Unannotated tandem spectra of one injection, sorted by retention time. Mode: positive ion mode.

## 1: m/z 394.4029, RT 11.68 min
++++, > 70 %: 394.4056
++, 10–30 %: 338.3496
+, ≤ 10 %: 128.1423 / 130.1617 / 150.0146 / 156.1458 / 186.1832 / 288.3622 / 352.3485 / 355.1702

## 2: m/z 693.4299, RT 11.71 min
++++, > 70 %: 625.4436
+++, 30–70 %: 369.2022 / 626.4477 / 691.4757
++, 10–30 %: 370.2048 / 627.4377 / 634.9484 / 689.0425 / 689.5073 / 691.5578

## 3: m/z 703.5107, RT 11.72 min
++++, > 70 %: 703.5070
++, 10–30 %: 226.9485 / 430.9112 / 498.8973 / 700.5550 / 701.5475
+, ≤ 10 %: 231.0685 / 362.9193 / 381.2687 / 620.9178

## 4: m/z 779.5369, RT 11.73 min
++++, > 70 %: 779.5367
++, 10–30 %: 226.9495 / 469.2472 / 669.4733 / 764.3577 / 775.5576 / 776.5587 / 777.5737
+, ≤ 10 %: 175.1285 / 313.2678

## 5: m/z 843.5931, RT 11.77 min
++++, > 70 %: 843.5913
++, 10–30 %: 226.9517
+, ≤ 10 %: 131.0419 / 369.1985 / 430.9315 / 447.2398 / 488.5627 / 775.5358 / 841.5706 / 841.6810

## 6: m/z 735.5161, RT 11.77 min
++++, > 70 %: 735.5154
++, 10–30 %: 226.9530 / 430.9088 / 597.4363 / 731.5425 / 732.5467 / 733.4474 / 733.5275
+, ≤ 10 %: 665.5784 / 731.5062

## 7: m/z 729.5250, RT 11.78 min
++++, > 70 %: 729.5272
+, ≤ 10 %: 138.0267 / 430.9063 / 471.2343 / 476.3055 / 524.8130 / 685.4331 / 686.4456 / 698.9661 / 727.5063

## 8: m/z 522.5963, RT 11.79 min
++++, > 70 %: 522.5972
+, ≤ 10 %: 197.1817 / 270.3140 / 271.3209 / 301.2094 / 388.8526 / 457.2120 / 470.5125 / 518.4595 / 520.5728

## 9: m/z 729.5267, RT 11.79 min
++++, > 70 %: 729.5255
++, 10–30 %: 727.5004
+, ≤ 10 %: 226.9538 / 335.2233 / 524.8187 / 596.8712 / 597.4402 / 685.4364 / 686.4384 / 725.4881

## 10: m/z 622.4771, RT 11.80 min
++++, > 70 %: 622.4794
+++, 30–70 %: 369.2020
+, ≤ 10 %: 311.2854 / 313.1665 / 340.3527 / 341.2056 / 366.2428 / 370.2002 / 494.8746 / 619.4478

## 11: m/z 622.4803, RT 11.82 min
++++, > 70 %: 622.4814
+++, 30–70 %: 369.2048
+, ≤ 10 %: 311.2961 / 340.3575 / 342.2054 / 366.2424 / 370.2076 / 479.3312 / 620.4238 / 620.9080

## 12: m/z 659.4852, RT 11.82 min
++++, > 70 %: 659.4887
++, 10–30 %: 347.2252 / 657.5103
+, ≤ 10 %: 181.0836 / 263.1264 / 388.1684 / 399.0503 / 447.8987 / 540.8575 / 655.5286

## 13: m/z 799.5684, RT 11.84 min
++++, > 70 %: 799.5686
++, 10–30 %: 226.9501
+, ≤ 10 %: 158.9656 / 310.2785 / 362.9205 / 430.9024 / 498.8866 / 664.4310 / 796.5632 / 797.5948

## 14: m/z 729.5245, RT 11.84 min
++++, > 70 %: 729.5288
+++, 30–70 %: 727.4946
++, 10–30 %: 226.9529 / 301.2023 / 349.2397 / 439.5179 / 641.4843 / 685.4323 / 686.4434 / 687.4234

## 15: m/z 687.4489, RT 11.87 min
++++, > 70 %: 685.4362 / 685.4986
+, ≤ 10 %: 311.2923 / 362.2232 / 472.9205 / 622.4855 / 623.4826 / 682.8193 / 682.9962 / 684.3127

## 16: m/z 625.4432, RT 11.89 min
++++, > 70 %: 369.2052 / 625.4398
+++, 30–70 %: 622.4776 / 623.4814
++, 10–30 %: 370.2037
+, ≤ 10 %: 226.9475 / 235.1299 / 340.3589 / 367.2422 / 516.2346

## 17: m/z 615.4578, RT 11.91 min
++++, > 70 %: 615.4583
+, ≤ 10 %: 161.1287 / 171.9479 / 245.1606 / 279.1856 / 349.2277 / 357.1994 / 364.0391 / 424.3004 / 575.2861

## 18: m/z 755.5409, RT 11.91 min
++++, > 70 %: 755.5369
+++, 30–70 %: 685.4317 / 686.4331
++, 10–30 %: 751.5389
+, ≤ 10 %: 629.3431 / 688.4579 / 752.5822 / 753.4188 / 753.4870 / 753.5732

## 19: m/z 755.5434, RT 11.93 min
++++, > 70 %: 685.4297 / 755.5396
+++, 30–70 %: 686.4333
++, 10–30 %: 226.9549 / 498.9029 / 506.5559 / 687.4387 / 711.3651 / 712.4053
+, ≤ 10 %: 712.3665

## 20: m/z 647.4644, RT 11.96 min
++++, > 70 %: 647.4604
++, 10–30 %: 297.2083 / 369.2136 / 430.9133 / 447.9001 / 578.3779 / 643.4839 / 645.4380 / 645.5308 / 645.9263

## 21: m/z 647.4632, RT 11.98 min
++++, > 70 %: 647.4598
++, 10–30 %: 226.9480 / 282.2895 / 643.4802 / 644.4800 / 645.4395 / 645.5024
+, ≤ 10 %: 162.0669 / 182.0613 / 370.1929

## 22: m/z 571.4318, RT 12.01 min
++++, > 70 %: 571.4317
+, ≤ 10 %: 178.1624 / 226.0564 / 228.9473 / 283.2612 / 351.8702 / 432.9000 / 497.7035 / 569.2856 / 569.8603

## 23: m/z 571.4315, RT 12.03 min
++++, > 70 %: 571.4333
+, ≤ 10 %: 158.9665 / 159.9613 / 226.9430 / 416.7181 / 439.1442 / 530.5351 / 548.1942 / 569.4097 / 569.5330

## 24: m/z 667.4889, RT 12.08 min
++++, > 70 %: 667.4932
++, 10–30 %: 226.9497
+, ≤ 10 %: 158.9678 / 283.2612 / 417.2919 / 465.1993 / 555.3654 / 556.4826 / 597.4521 / 665.5167

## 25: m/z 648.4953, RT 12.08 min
++++, > 70 %: 369.2019 / 648.4947
++, 10–30 %: 243.9450 / 370.2078 / 646.4176
+, ≤ 10 %: 201.8568 / 228.1469 / 367.0687 / 430.9199 / 447.9033

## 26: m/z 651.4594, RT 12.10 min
++++, > 70 %: 369.2014 / 651.4581
+++, 30–70 %: 370.2074
++, 10–30 %: 226.9547 / 648.4899 / 649.4982
+, ≤ 10 %: 292.2066 / 371.2008 / 515.9149 / 649.4250

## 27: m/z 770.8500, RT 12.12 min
++++, > 70 %: 226.9510
+++, 30–70 %: 491.2979 / 498.9030
++, 10–30 %: 158.9642 / 227.9421 / 430.9122 / 500.9089 / 566.8918 / 588.4494 / 634.8923

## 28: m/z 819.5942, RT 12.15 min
++++, > 70 %: 819.5971
++, 10–30 %: 158.9659
+, ≤ 10 %: 90.9737 / 277.1384 / 285.7693 / 497.3314 / 515.7947 / 519.0588 / 803.9613 / 817.6494

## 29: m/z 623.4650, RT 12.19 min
++++, > 70 %: 623.4662
+++, 30–70 %: 369.2045
+, ≤ 10 %: 133.0275 / 226.9473 / 370.2013 / 511.3360 / 563.4398 / 585.9537 / 620.4066 / 620.4983

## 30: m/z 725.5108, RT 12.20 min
++++, > 70 %: 685.4350
+++, 30–70 %: 686.4360
++, 10–30 %: 687.4389
+, ≤ 10 %: 249.1634 / 258.1494 / 430.9102 / 469.2742 / 470.2863 / 497.2962 / 497.3273

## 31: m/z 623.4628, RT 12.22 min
++++, > 70 %: 623.4607
++, 10–30 %: 369.2045
+, ≤ 10 %: 312.3079 / 340.3496 / 366.2684 / 429.0865 / 480.8959 / 567.1628 / 620.9142 / 621.4838

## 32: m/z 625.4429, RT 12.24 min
++++, > 70 %: 369.1991 / 623.4662 / 625.4406
+++, 30–70 %: 370.2146
++, 10–30 %: 147.1180 / 158.9610 / 226.9534 / 229.1308 / 340.3542 / 341.2170

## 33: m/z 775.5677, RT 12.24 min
++++, > 70 %: 775.5654
+, ≤ 10 %: 145.1020 / 226.9485 / 243.9408 / 445.2225 / 561.0454 / 661.2682 / 771.5488 / 773.5650 / 773.8527

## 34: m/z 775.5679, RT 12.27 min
++++, > 70 %: 775.5674
++, 10–30 %: 206.0894 / 226.9491 / 326.2297 / 376.0266 / 430.9107 / 467.3885 / 499.9399 / 771.4955 / 773.5412

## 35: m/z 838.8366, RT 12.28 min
++++, > 70 %: 226.9536
+++, 30–70 %: 430.9118
++, 10–30 %: 158.9624 / 212.9658 / 362.9207 / 498.9049 / 634.8677 / 635.8799 / 702.8690 / 770.8386

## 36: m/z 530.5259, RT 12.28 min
++++, > 70 %: 530.5261
++, 10–30 %: 158.9633 / 226.9546
+, ≤ 10 %: 90.9756 / 107.9636 / 248.1308 / 390.1037 / 411.3207 / 495.3051 / 496.3376

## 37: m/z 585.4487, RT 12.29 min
++++, > 70 %: 585.4518
++, 10–30 %: 430.9087 / 447.9069 / 513.3703
+, ≤ 10 %: 137.1331 / 296.2017 / 300.3160 / 379.9209 / 553.7355 / 583.4599

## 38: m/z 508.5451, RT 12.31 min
++++, > 70 %: 508.5477
+, ≤ 10 %: 256.2589 / 270.3178 / 271.2458 / 273.1569 / 326.3467 / 371.1652 / 395.0207 / 423.8136 / 439.1541

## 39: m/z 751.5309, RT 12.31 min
++++, > 70 %: 751.5313
+++, 30–70 %: 711.3831
++, 10–30 %: 226.9563 / 495.2952 / 497.3221 / 685.4233 / 685.4633 / 709.3658 / 710.3934 / 749.5231

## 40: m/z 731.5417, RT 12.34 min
++++, > 70 %: 731.5410
++, 10–30 %: 158.9641 / 226.9491 / 686.4440
+, ≤ 10 %: 409.7562 / 430.9148 / 664.3853 / 687.4244 / 728.5165 / 729.5185

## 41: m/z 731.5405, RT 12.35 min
++++, > 70 %: 731.5422
++, 10–30 %: 226.9477 / 648.5565 / 661.5405 / 686.4451 / 687.4464 / 729.5330
+, ≤ 10 %: 158.9689 / 236.1621 / 522.5964

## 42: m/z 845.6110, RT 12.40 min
++++, > 70 %: 845.6117
+, ≤ 10 %: 158.9702 / 226.9520 / 363.1635 / 439.3553 / 575.3308 / 712.2966 / 779.2942 / 843.5310 / 843.6304

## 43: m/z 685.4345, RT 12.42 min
++++, > 70 %: 685.4329
+, ≤ 10 %: 158.9666 / 163.1515 / 167.0642 / 226.9525 / 227.9669 / 305.8702 / 603.4105 / 683.4402 / 683.5561

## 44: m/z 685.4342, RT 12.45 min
++++, > 70 %: 685.4346
+, ≤ 10 %: 133.1005 / 158.9607 / 186.1258 / 344.9266 / 393.2062 / 413.3372 / 534.4870 / 561.6580 / 654.6312

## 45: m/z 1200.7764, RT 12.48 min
++++, > 70 %: 1200.7753
++, 10–30 %: 158.9692 / 226.9517 / 335.9016 / 415.8412 / 628.6056 / 634.8692 / 791.4700 / 876.2646 / 1197.1472

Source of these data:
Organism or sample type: Cyanobacteria
MS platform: maXis
Method: maXis instrument
Study: Cyanobacterial collection Plate31
